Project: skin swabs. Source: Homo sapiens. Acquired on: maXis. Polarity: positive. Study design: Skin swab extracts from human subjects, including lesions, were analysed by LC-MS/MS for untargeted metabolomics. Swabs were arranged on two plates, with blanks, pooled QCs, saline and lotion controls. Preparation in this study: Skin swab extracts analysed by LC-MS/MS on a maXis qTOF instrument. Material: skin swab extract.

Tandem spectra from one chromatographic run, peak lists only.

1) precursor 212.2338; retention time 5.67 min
87.0470 107
212.2375 999

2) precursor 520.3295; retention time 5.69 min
104.1063 627
147.0932 157
148.1238 164
184.0736 999
189.0897 129
203.1100 141
222.1447 151
228.1125 185
249.1278 151
311.1996 167
328.2527 129
337.1803 221
398.1326 138
503.3361 151

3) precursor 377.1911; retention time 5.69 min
80.9485 95
114.0903 110
171.1162 89
239.1461 98
271.1203 93
297.2420 999
298.2493 199
315.1967 134
317.2018 92
319.2271 443
337.1783 304
338.1778 133
343.1697 123
343.6804 93

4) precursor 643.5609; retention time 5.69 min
210.1387 29
273.2569 28
303.2315 33
304.3004 999
305.3009 299
315.1951 206
316.2004 74
319.2304 55
332.2179 39
547.3781 120
548.3843 53
559.3777 26
583.2779 26
643.5588 51

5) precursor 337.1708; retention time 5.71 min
89.0600 574
133.0795 689
133.1018 609
198.1421 655
228.1174 735
261.1913 999
272.2099 873
273.1739 884
290.2120 781
299.2040 597
315.3255 609
317.2080 723
335.1640 597
335.2108 793

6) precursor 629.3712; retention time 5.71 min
89.0613 54
144.0749 47
187.1091 279
269.2089 69
315.1922 999
316.1980 90
317.2049 133
319.2240 105
503.3540 82
504.3587 54
547.3787 212
548.3785 79
549.3909 61
626.2313 45

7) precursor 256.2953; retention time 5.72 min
109.0988 19
135.1135 55
171.1378 38
172.1215 10
187.1150 21
210.9905 8
237.1864 48
240.9941 11
256.2982 999

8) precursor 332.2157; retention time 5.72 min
145.0645 147
145.1031 187
153.1329 229
212.9754 178
214.1359 136
233.0179 216
272.2135 238
287.1872 73
308.2215 147
315.1938 999
316.2014 572
317.2172 110
330.3145 147
330.3637 99

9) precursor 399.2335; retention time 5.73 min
83.0848 43
85.1028 43
89.0753 57
95.0856 47
99.1154 58
133.0824 52
151.0972 269
177.1257 44
211.1283 46
215.1399 48
319.2307 43
319.2844 999
320.2834 283
341.1216 52

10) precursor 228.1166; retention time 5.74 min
154.9865 145
225.8646 120
228.1195 999

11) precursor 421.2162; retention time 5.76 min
106.0710 22
169.0276 27
208.1614 25
213.2228 23
245.2163 29
297.2359 28
299.1821 30
336.6668 32
340.1937 22
341.2645 999
342.2664 134
343.2670 51
373.2327 32
419.3076 21

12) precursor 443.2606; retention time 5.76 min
89.0618 92
171.1205 70
188.1463 72
195.1250 337
265.2043 62
273.1775 60
363.1513 104
363.3080 999
364.3122 296
381.1613 73
399.1892 62
404.1872 81
408.3176 70
441.3668 74

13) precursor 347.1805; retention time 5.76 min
81.0655 350
145.1010 443
149.1288 438
151.1133 278
173.1318 261
226.2222 341
226.2503 346
235.8978 160
241.2047 371
267.2278 999
269.2379 303
285.1812 245
309.2538 405
345.2728 362

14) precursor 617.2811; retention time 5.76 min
133.0853 75
212.1275 52
254.1235 50
319.2234 43
497.3504 46
498.3700 63
499.3556 43
537.3991 94
538.3879 39
538.4318 62
539.4158 38
566.3576 43
614.4030 56
617.2892 999

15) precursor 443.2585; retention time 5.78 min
87.0417 29
89.0598 126
133.0860 82
177.1062 37
195.1219 268
196.1222 58
239.1834 30
363.1432 42
363.3100 999
364.3162 262
365.3194 30
381.1651 130
396.3447 31
424.2222 42

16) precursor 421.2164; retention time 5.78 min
137.1265 37
193.0372 39
202.0479 33
211.2306 33
278.1134 32
295.1967 28
299.1652 60
317.1836 28
341.2285 34
341.2670 999
342.2691 143
358.2311 28
402.2021 28
403.3243 29

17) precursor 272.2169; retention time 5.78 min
90.0565 999
156.8910 110
197.1278 68
214.1177 128
218.1599 116
235.2077 59
245.1914 85
252.1038 90
253.2137 87
272.2207 341

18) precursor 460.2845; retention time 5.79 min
89.0665 76
130.0868 71
141.0864 80
161.1101 84
177.1050 82
195.1217 234
282.0394 69
299.1689 150
317.1755 169
358.2151 102
363.3080 999
364.3131 206
380.3388 122
422.1450 104

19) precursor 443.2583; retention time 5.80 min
89.0608 30
99.1325 30
127.0983 30
133.0856 34
177.1115 43
195.1213 149
209.1291 25
363.1522 44
363.3088 999
364.3107 173
364.3645 29
381.1655 52
404.1795 33
443.2563 26

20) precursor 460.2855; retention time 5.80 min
111.1205 91
172.0233 81
284.1049 80
299.1604 269
317.1740 277
363.3088 999
363.3803 78
364.3187 472
365.0845 95
380.3379 261
381.3380 131
401.1774 78
442.3574 89
445.3026 82

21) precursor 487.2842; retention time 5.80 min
105.0661 82
133.0914 211
193.0753 73
239.1510 89
257.2489 77
301.2697 105
367.2885 103
405.3182 70
407.1950 100
407.3347 999
408.3563 349
409.3545 116
444.3887 72
467.3271 115

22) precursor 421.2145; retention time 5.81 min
88.0799 62
106.0855 59
109.0619 61
136.9377 53
159.0122 63
341.2648 999
342.2693 169
343.2712 115
358.1960 69
362.1747 63
380.1282 76
386.2182 80
404.2895 112
421.2170 117

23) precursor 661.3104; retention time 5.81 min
131.1112 55
177.1145 66
341.2079 153
391.2045 119
471.3418 56
481.2112 72
504.3177 62
541.3705 170
542.3644 70
560.4181 61
561.3970 72
562.3983 133
581.4353 134
661.3188 999

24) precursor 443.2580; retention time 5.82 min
177.1127 48
195.1240 246
196.1247 44
363.1487 22
363.3088 999
364.3105 172
365.3130 28
441.3199 26

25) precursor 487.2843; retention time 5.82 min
100.1185 72
177.1830 79
235.1628 82
239.1433 242
360.2283 114
407.1683 82
407.3327 999
407.3829 69
407.4146 77
408.2841 72
408.3377 430
408.3634 390
409.3541 69
409.3914 86

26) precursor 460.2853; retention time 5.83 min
134.0843 69
153.0690 70
199.1279 91
299.1656 106
317.1777 68
363.3096 999
364.3160 70
380.3373 380
381.3515 82
412.2340 81
413.2205 70
418.1418 63
441.3337 115
458.3069 69

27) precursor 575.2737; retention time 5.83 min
147.1035 41
191.1354 53
198.1361 47
237.1353 38
359.7161 38
429.3281 49
452.3907 88
455.3344 126
471.3192 48
495.3427 40
495.3871 130
496.4209 107
573.2646 83
575.2819 999

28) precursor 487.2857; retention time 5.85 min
89.0602 117
133.0862 79
151.0929 38
177.1123 117
239.1492 250
239.1918 32
363.3157 39
364.3436 37
407.3336 999
408.3434 277
409.3660 89
425.1825 43
428.7862 40
485.3768 38

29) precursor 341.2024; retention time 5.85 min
113.0956 938
134.1106 999
150.9382 736
203.1431 500
227.1882 473
281.1534 447
297.1822 771
299.1679 447
300.1902 377
304.2269 508
321.2342 561
323.2049 508
339.1894 868
339.2730 762

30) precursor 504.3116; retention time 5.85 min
111.1181 128
133.0854 257
206.0627 93
221.1412 92
232.1229 84
239.1480 214
407.3369 999
408.3365 190
409.3461 208
423.1413 122
424.3622 916
425.3640 274
426.2416 77
456.2652 155
